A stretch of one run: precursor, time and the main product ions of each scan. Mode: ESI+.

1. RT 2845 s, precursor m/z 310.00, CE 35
peaks <- data.frame(mz = c(212.83, 235.84, 249.79, 251.79, 263.95, 268.76, 286.71, 291.77, 292.80),
  abundance = c(9, 8, 6, 16, 5, 25, 22, 100, 19))

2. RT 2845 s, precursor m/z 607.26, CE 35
peaks <- data.frame(mz = c(606.99),
  abundance = c(100))

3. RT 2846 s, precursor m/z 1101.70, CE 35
peaks <- data.frame(mz = c(485.15, 486.00, 647.01, 648.02, 665.12, 666.02, 860.04, 891.57, 892.35, 893.18, 971.34, 1044.10, 1084.28),
  abundance = c(8, 7, 10, 19, 88, 100, 6, 5, 16, 23, 6, 76, 52))

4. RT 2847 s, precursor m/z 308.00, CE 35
peaks <- data.frame(mz = c(239.81, 249.06, 249.96, 253.85, 262.76, 272.19, 272.87, 279.70, 280.84, 290.90, 294.19),
  abundance = c(16, 8, 4, 15, 14, 5, 5, 20, 12, 100, 12))

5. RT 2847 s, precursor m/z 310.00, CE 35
peaks <- data.frame(mz = c(128.99, 166.12, 191.79, 213.86, 228.90, 249.75, 250.95, 252.21, 255.87, 263.88, 268.90, 281.77, 283.01, 289.75, 291.70, 292.85, 296.19, 301.28, 309.65),
  abundance = c(1, 1, 1, 1, 1, 1, 1, 1, 1, 1, 1, 1, 1, 1, 1, 1, 1, 1, 100))

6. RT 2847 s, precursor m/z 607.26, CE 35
peaks <- data.frame(mz = c(606.99),
  abundance = c(100))

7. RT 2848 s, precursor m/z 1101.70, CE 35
peaks <- data.frame(mz = c(484.91, 485.94, 608.03, 646.88, 648.02, 665.11, 666.09, 746.04, 834.93, 860.14, 892.16, 893.13, 971.23, 1043.39, 1044.21, 1084.23),
  abundance = c(8, 11, 6, 10, 19, 100, 89, 6, 5, 7, 14, 24, 6, 10, 72, 62))

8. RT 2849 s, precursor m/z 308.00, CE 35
peaks <- data.frame(mz = c(113.01, 194.84, 206.06, 210.81, 217.75, 231.86, 243.77, 261.89, 279.73, 289.74, 290.82, 307.63),
  abundance = c(1, 1, 1, 1, 1, 1, 1, 1, 1, 1, 1, 100))

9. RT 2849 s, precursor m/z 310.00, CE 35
peaks <- data.frame(mz = c(121.12, 171.96, 178.98, 190.06, 207.00, 249.92, 251.81, 263.74, 264.99, 273.89, 279.89, 281.99, 290.12, 291.72, 292.70, 309.63),
  abundance = c(1, 1, 1, 1, 1, 1, 1, 1, 1, 1, 1, 1, 1, 1, 1, 100))

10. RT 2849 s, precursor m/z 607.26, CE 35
peaks <- data.frame(mz = c(607.01),
  abundance = c(100))

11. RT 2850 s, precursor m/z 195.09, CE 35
peaks <- data.frame(mz = c(166.92, 176.81, 194.70),
  abundance = c(1, 1, 100))

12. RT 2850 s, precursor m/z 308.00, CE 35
peaks <- data.frame(mz = c(114.86, 194.06, 199.88, 234.94, 239.81, 247.87, 249.02, 254.80, 261.82, 262.98, 269.99, 272.70, 279.81, 280.96, 287.71, 289.77, 290.78, 298.96, 307.63),
  abundance = c(1, 1, 1, 1, 1, 1, 1, 1, 1, 1, 1, 1, 1, 1, 1, 1, 1, 1, 100))

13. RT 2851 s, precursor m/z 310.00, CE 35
peaks <- data.frame(mz = c(155.98, 162.91, 165.81, 168.83, 236.18, 241.99, 249.90, 251.84, 257.01, 263.75, 266.05, 268.85, 281.85, 291.12, 291.96, 292.98, 298.84, 300.82, 309.63),
  abundance = c(1, 1, 1, 1, 1, 1, 1, 1, 1, 1, 1, 1, 1, 1, 1, 1, 1, 1, 100))

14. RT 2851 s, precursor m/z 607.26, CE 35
peaks <- data.frame(mz = c(607.01),
  abundance = c(100))

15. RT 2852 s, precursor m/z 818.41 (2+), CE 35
peaks <- data.frame(mz = c(471.94, 570.98, 641.94, 679.85, 680.86, 736.43, 737.07, 744.35, 786.43, 787.31, 809.52, 810.32, 811.24, 818.30, 994.12, 995.12, 1065.16, 1066.24, 1164.24, 1165.26, 1166.33, 1359.32, 1360.41),
  abundance = c(1, 1, 1, 2, 1, 5, 2, 1, 13, 6, 9, 13, 2, 100, 1, 1, 1, 1, 3, 2, 1, 1, 1))

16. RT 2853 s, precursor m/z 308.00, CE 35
peaks <- data.frame(mz = c(176.81, 212.00, 222.28, 241.30, 279.80, 284.82, 287.18, 289.96, 290.98, 295.85, 307.61),
  abundance = c(1, 1, 1, 1, 1, 1, 1, 1, 1, 1, 100))

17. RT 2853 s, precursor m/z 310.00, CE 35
peaks <- data.frame(mz = c(122.84, 151.88, 176.89, 191.91, 231.89, 238.89, 242.10, 245.79, 251.92, 263.87, 264.80, 265.94, 290.72, 291.89, 292.82, 309.62),
  abundance = c(1, 1, 1, 1, 1, 1, 1, 1, 1, 1, 1, 1, 1, 1, 1, 100))

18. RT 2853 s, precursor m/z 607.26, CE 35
peaks <- data.frame(mz = c(606.99),
  abundance = c(100))

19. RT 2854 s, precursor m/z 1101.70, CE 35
peaks <- data.frame(mz = c(485.19, 485.97, 608.09, 647.00, 647.99, 664.99, 665.96, 834.81, 860.14, 892.09, 893.10, 971.22, 1043.32, 1044.14, 1084.26),
  abundance = c(6, 7, 4, 14, 18, 64, 100, 4, 6, 11, 23, 5, 7, 64, 47))

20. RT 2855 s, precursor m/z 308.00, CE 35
peaks <- data.frame(mz = c(307.67),
  abundance = c(100))

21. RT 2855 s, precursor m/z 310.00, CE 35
peaks <- data.frame(mz = c(250.01, 250.92, 251.96, 263.89, 268.76, 281.26, 281.92, 283.00, 289.31, 291.88, 292.90, 300.21, 309.64),
  abundance = c(1, 1, 1, 1, 1, 1, 1, 1, 1, 1, 1, 1, 100))

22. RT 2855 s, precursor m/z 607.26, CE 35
peaks <- data.frame(mz = c(607.05),
  abundance = c(100))

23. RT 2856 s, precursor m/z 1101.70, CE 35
peaks <- data.frame(mz = c(484.92, 485.91, 606.96, 608.10, 646.98, 648.05, 664.95, 665.96, 835.13, 860.29, 892.05, 893.14, 971.22, 1044.07, 1083.68, 1084.41),
  abundance = c(6, 8, 5, 5, 15, 19, 65, 100, 5, 4, 12, 22, 4, 83, 7, 47))

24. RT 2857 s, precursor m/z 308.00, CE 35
peaks <- data.frame(mz = c(307.68),
  abundance = c(100))

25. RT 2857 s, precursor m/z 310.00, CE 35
peaks <- data.frame(mz = c(138.91, 156.82, 213.91, 226.80, 281.86, 289.85, 290.97, 291.91, 292.80, 300.99, 303.96, 309.62),
  abundance = c(1, 1, 1, 1, 1, 1, 1, 1, 1, 1, 1, 100))

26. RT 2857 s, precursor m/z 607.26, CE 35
peaks <- data.frame(mz = c(606.93),
  abundance = c(100))

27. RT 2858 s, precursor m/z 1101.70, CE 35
peaks <- data.frame(mz = c(484.98, 486.01, 647.06, 648.09, 664.98, 665.98, 835.08, 860.07, 892.27, 893.10, 971.24, 1044.09, 1084.25),
  abundance = c(6, 7, 11, 17, 66, 100, 4, 8, 17, 19, 5, 61, 48))

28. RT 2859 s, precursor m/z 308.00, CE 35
peaks <- data.frame(mz = c(137.90, 184.81, 202.05, 204.91, 239.75, 246.84, 247.87, 254.81, 259.84, 262.03, 263.00, 266.87, 272.18, 272.84, 279.80, 287.19, 289.76, 290.77, 297.88, 307.64),
  abundance = c(1, 1, 1, 1, 1, 1, 1, 1, 1, 1, 1, 1, 1, 1, 1, 1, 1, 1, 1, 100))

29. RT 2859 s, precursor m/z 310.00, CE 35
peaks <- data.frame(mz = c(114.91, 175.78, 182.93, 203.83, 241.74, 249.81, 252.00, 273.87, 278.80, 282.91, 289.33, 291.12, 291.96, 293.00, 300.80),
  abundance = c(16, 16, 13, 6, 5, 4, 15, 22, 6, 25, 9, 36, 100, 50, 53))

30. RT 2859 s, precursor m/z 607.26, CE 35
peaks <- data.frame(mz = c(606.99),
  abundance = c(100))

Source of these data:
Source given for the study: Solanum lycopersicum
Acquired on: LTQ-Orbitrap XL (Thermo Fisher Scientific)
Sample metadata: dev stage: stage 1 fruit; cultivar: Micro-Tom; organism: Solanum lycopersicum
Project: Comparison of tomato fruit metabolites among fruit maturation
